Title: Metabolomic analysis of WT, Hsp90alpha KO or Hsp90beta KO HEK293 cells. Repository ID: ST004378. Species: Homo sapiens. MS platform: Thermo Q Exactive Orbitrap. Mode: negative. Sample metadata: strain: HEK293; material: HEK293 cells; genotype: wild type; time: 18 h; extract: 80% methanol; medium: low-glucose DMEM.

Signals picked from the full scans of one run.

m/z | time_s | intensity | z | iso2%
112.986 | 24 | 1.3e6 | - | -
138.020 | 25 | 3.0e6 | - | -
138.020 | 53 | 3.1e6 | - | -
141.017 | 84 | 2.2e6 | - | -
138.020 | 88 | 3.1e6 | - | -
141.017 | 98 | 2.3e6 | - | -
138.020 | 108 | 3.1e6 | - | -
417.322 | 109 | 2.3e6 | 1 | 4
389.291 | 110 | 1.6e6 | 1 | 3
283.264 | 115 | 2.5e6 | 1 | -
255.233 | 119 | 4.3e6 | 1 | 2
141.017 | 119 | 2.5e6 | - | -
257.176 | 125 | 1.0e6 | 1 | -
138.020 | 135 | 3.1e6 | - | -
143.108 | 170 | 1.2e6 | 1 | -
141.017 | 191 | 2.9e6 | - | -
138.020 | 197 | 3.1e6 | - | -
129.056 | 200 | 1.3e7 | 1 | -
138.020 | 207 | 3.2e6 | - | -
138.020 | 228 | 3.1e6 | - | -
128.035 | 232 | 3.0e6 | - | -
168.066 | 233 | 4.3e6 | 1 | 1
141.017 | 234 | 2.7e6 | - | -
138.020 | 247 | 3.1e6 | - | -
115.040 | 252 | 2.5e6 | 1 | 1
111.020 | 264 | 1.1e6 | 1 | -
138.020 | 268 | 3.0e6 | - | -
129.056 | 289 | 3.4e6 | - | -
190.054 | 297 | 2.6e6 | 1 | 9
112.052 | 326 | 1.7e6 | 1 | -
73.029 | 341 | 5.4e5 | - | -
85.029 | 345 | 1.7e6 | - | -
85.029 | 351 | 2.5e6 | 1 | -
245.078 | 355 | 1.0e6 | 1 | -
281.054 | 355 | 5.8e5 | 1 | 35
305.099 | 355 | 4.7e5 | 1 | -
141.017 | 372 | 4.2e6 | - | -
162.023 | 382 | 8.3e5 | 1 | 17
195.044 | 383 | 1.7e6 | 1 | 6
147.045 | 383 | 5.6e5 | - | -
192.034 | 385 | 1.1e6 | 1 | 7
164.072 | 387 | 4.1e7 | 1 | -
246.075 | 387 | 1.2e6 | 1 | -
112.986 | 396 | 1.7e6 | - | -
87.009 | 399 | 1.3e6 | 1 | -
130.082 | 399 | 5.2e5 | - | -
90.019 | 399 | 4.6e5 | - | -
132.012 | 400 | 1.9e6 | - | -
130.083 | 400 | 6.6e5 | - | -
130.092 | 400 | 6.0e5 | - | -
112.986 | 404 | 1.7e6 | - | -
130.083 | 404 | 5.3e5 | - | -
132.012 | 406 | 2.8e6 | 1 | 4
121.029 | 406 | 7.2e5 | - | -
176.093 | 411 | 6.3e5 | 1 | -
88.004 | 411 | 5.9e5 | - | -
101.024 | 415 | 4.8e5 | - | -
129.056 | 416 | 8.6e5 | - | -
459.196 | 416 | 7.0e5 | 1 | -
300.106 | 417 | 1.6e6 | 1 | -
276.062 | 417 | 4.9e5 | 1 | 29
218.103 | 419 | 3.3e7 | 1 | 1
437.214 | 419 | 3.2e6 | 1 | 3
254.080 | 419 | 1.4e6 | 1 | 29
281.099 | 419 | 8.4e5 | 1 | -
130.051 | 419 | 4.7e5 | - | -
130.087 | 423 | 8.6e7 | 1 | -
131.091 | 423 | 5.8e6 | 1 | 1
212.090 | 425 | 1.3e6 | 1 | -
130.083 | 426 | 5.6e5 | - | -
288.076 | 426 | 4.2e5 | - | -
138.020 | 427 | 3.7e6 | - | -
130.051 | 427 | 3.7e6 | 1 | 6
121.029 | 427 | 7.0e5 | - | -
88.040 | 428 | 4.1e5 | - | -
181.072 | 433 | 6.7e5 | 1 | -
166.018 | 436 | 1.3e6 | 1 | 13
190.072 | 438 | 7.2e5 | 1 | -
181.051 | 445 | 1.5e6 | 1 | -
285.086 | 445 | 7.6e5 | 1 | -
148.044 | 446 | 1.4e7 | - | -
203.083 | 447 | 6.3e6 | 1 | 1
148.044 | 450 | 1.8e7 | 1 | 5
230.047 | 450 | 1.1e6 | 1 | 4
149.047 | 451 | 1.0e6 | 1 | 5
89.024 | 452 | 2.5e6 | - | -
92.034 | 456 | 2.3e6 | - | -
160.061 | 456 | 2.2e6 | 1 | 2
243.062 | 457 | 2.4e6 | 1 | 1
112.986 | 461 | 1.8e6 | - | -
121.029 | 462 | 7.2e5 | - | -
89.024 | 463 | 9.8e7 | - | -
91.031 | 463 | 1.4e6 | - | -
201.038 | 466 | 1.4e6 | 1 | 3
204.048 | 466 | 1.1e6 | 1 | -
89.024 | 467 | 1.6e8 | 1 | 2
92.034 | 467 | 6.6e7 | 1 | 1
174.037 | 467 | 4.6e5 | - | -
171.027 | 468 | 1.2e6 | - | -
87.009 | 468 | 7.4e5 | - | -
75.009 | 468 | 5.4e5 | - | -
179.056 | 468 | 5.0e5 | 1 | -
89.028 | 470 | 4.9e5 | - | -
89.027 | 471 | 1.0e6 | - | -
112.986 | 472 | 2.0e6 | - | -
247.013 | 472 | 4.0e5 | 1 | -
89.024 | 473 | 1.5e8 | - | -
103.040 | 473 | 7.1e5 | 1 | -
75.009 | 473 | 6.2e5 | - | -
116.929 | 473 | 4.6e5 | - | -
92.034 | 475 | 4.9e7 | - | -
87.009 | 475 | 7.6e5 | - | -
146.046 | 475 | 7.6e5 | 1 | -
138.020 | 476 | 3.8e6 | - | -
129.056 | 476 | 8.5e5 | - | -
116.072 | 477 | 3.0e7 | - | -
121.029 | 477 | 8.1e5 | - | -
116.072 | 482 | 4.3e7 | 1 | -
198.075 | 482 | 5.1e5 | 1 | -
88.004 | 484 | 5.9e5 | - | -
196.059 | 486 | 7.3e5 | 1 | 5
101.024 | 486 | 5.7e5 | - | -
114.056 | 487 | 3.1e7 | 1 | 5
89.024 | 488 | 4.0e7 | 1 | -
151.061 | 489 | 1.5e6 | 1 | 6
217.083 | 489 | 3.9e5 | 1 | -
210.038 | 491 | 1.4e6 | 1 | -
117.075 | 492 | 8.0e5 | - | -
146.966 | 492 | 5.0e5 | - | -
185.994 | 492 | 4.4e5 | - | -
213.013 | 493 | 1.3e6 | - | -
128.035 | 494 | 1.0e8 | 1 | 1
138.020 | 494 | 3.8e6 | - | -
88.004 | 494 | 6.4e5 | - | -
121.029 | 495 | 8.5e5 | - | -
279.060 | 497 | 5.2e6 | 1 | 2
257.078 | 497 | 1.7e6 | 1 | -
430.084 | 497 | 9.8e5 | 1 | 4
115.040 | 497 | 8.0e5 | - | -
424.067 | 497 | 6.7e5 | 1 | -
355.046 | 497 | 4.0e5 | 1 | -
119.035 | 498 | 7.6e6 | - | -
112.986 | 498 | 1.9e6 | - | -
128.040 | 498 | 7.7e5 | - | -
87.009 | 498 | 6.4e5 | - | -
101.024 | 498 | 5.8e5 | - | -
128.031 | 499 | 7.3e5 | - | -
151.026 | 500 | 9.8e5 | - | -
121.029 | 500 | 8.2e5 | - | -
89.024 | 502 | 1.8e7 | - | -
138.020 | 502 | 3.9e6 | - | -
286.024 | 503 | 4.0e5 | - | -
297.070 | 504 | 1.2e6 | 1 | -
116.035 | 504 | 6.4e5 | - | -
220.119 | 513 | 1.5e6 | 1 | -
146.082 | 513 | 5.3e5 | 1 | -
308.099 | 515 | 7.2e5 | 1 | -
187.072 | 515 | 4.7e5 | 1 | -
331.091 | 516 | 4.0e5 | 1 | -
222.135 | 518 | 6.3e5 | 1 | -
138.020 | 520 | 3.8e6 | - | -
116.072 | 520 | 2.1e6 | - | -
179.056 | 520 | 9.0e5 | 1 | 10
215.033 | 520 | 8.4e5 | 1 | 29
180.067 | 521 | 2.5e7 | 1 | 1
383.122 | 521 | 1.4e6 | 1 | 3
326.109 | 521 | 9.3e5 | - | -
262.070 | 523 | 1.7e6 | 1 | -
121.029 | 524 | 8.0e5 | - | -
146.046 | 525 | 2.7e7 | 1 | 2
315.081 | 525 | 1.1e6 | 1 | 4
231.023 | 525 | 1.0e6 | 1 | -
116.035 | 525 | 9.0e5 | 1 | -
349.102 | 525 | 7.6e5 | 1 | -
87.009 | 526 | 6.2e5 | - | -
89.024 | 527 | 8.7e6 | - | -
112.986 | 527 | 1.9e6 | - | -
228.049 | 527 | 6.3e5 | 1 | -
217.003 | 531 | 2.2e6 | 1 | 2
201.025 | 532 | 1.0e6 | 1 | 15
89.024 | 534 | 7.6e6 | - | -
89.024 | 536 | 7.5e6 | - | -
89.024 | 539 | 6.8e6 | - | -
230.103 | 539 | 5.5e5 | 1 | -
157.037 | 541 | 1.8e6 | 1 | 2
187.092 | 543 | 1.7e6 | - | -
223.069 | 543 | 5.9e5 | - | -
75.009 | 545 | 6.7e5 | - | -
181.072 | 547 | 5.9e6 | 1 | 1
141.017 | 547 | 5.4e6 | - | -
299.006 | 547 | 4.1e5 | - | -
217.048 | 548 | 2.0e6 | 1 | 30
244.067 | 548 | 4.3e5 | 1 | -
383.114 | 552 | 1.5e6 | 1 | 7
164.039 | 561 | 2.6e6 | 1 | 5
246.042 | 561 | 7.0e5 | 1 | -
181.029 | 561 | 4.4e5 | - | -
89.024 | 562 | 5.6e6 | - | -
116.929 | 562 | 4.2e5 | - | -
223.020 | 564 | 4.6e5 | - | -
